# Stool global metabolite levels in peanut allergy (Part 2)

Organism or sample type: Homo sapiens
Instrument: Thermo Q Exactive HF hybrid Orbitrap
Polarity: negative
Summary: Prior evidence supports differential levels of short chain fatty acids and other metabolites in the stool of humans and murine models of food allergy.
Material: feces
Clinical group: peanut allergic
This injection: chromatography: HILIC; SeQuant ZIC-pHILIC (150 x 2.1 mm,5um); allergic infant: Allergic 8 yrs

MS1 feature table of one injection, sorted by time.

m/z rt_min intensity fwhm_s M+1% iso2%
315.039 8.26 2.2e5 12 - -
148.076 8.26 1.9e5 8 - -
130.114 8.26 1.9e5 6 - -
438.108 8.26 1.5e5 16 - -
79.956 8.26 1.4e5 11 - -
90.970 8.26 9.9e4 25 - -
121.057 8.26 9.6e4 14 - -
106.980 8.26 9.5e4 13 - -
283.030 8.26 7.7e4 12 - -
139.051 8.26 7.5e4 8 - -
351.075 8.26 7.4e4 13 - -
103.998 8.26 6.4e4 6 - -
387.108 8.26 5.6e4 10 - -
260.114 8.26 5.1e4 21 - -
94.029 8.26 4.8e4 13 - -
114.547 8.29 3.1e5 13 - -
312.109 8.29 2.7e5 17 8 -
148.011 8.29 2.2e5 16 - -
85.028 8.29 1.5e5 38 - -
203.134 8.29 9.6e4 19 - -
435.118 8.29 8.5e4 6 - -
146.972 8.29 8.4e4 19 - -
302.055 8.29 8.2e4 14 - -
203.031 8.29 8.0e4 13 - -
224.916 8.29 7.2e4 9 - -
255.099 8.29 6.8e4 22 - -
95.979 8.29 6.6e4 30 - -
204.030 8.29 6.3e4 13 - -
342.098 8.29 6.2e4 12 - -
489.139 8.29 5.9e4 10 - -
193.050 8.29 5.9e4 14 - -
407.173 8.29 5.3e4 9 - -
298.096 8.29 5.1e4 14 - -
420.953 8.29 5.1e4 9 - -
449.097 8.29 5.0e4 16 - -
204.079 8.29 4.8e4 8 - -
189.076 8.32 2.7e5 31 - -
189.040 8.32 2.0e5 22 - -
101.060 8.32 1.2e5 42 - -
146.973 8.32 1.0e5 14 - -
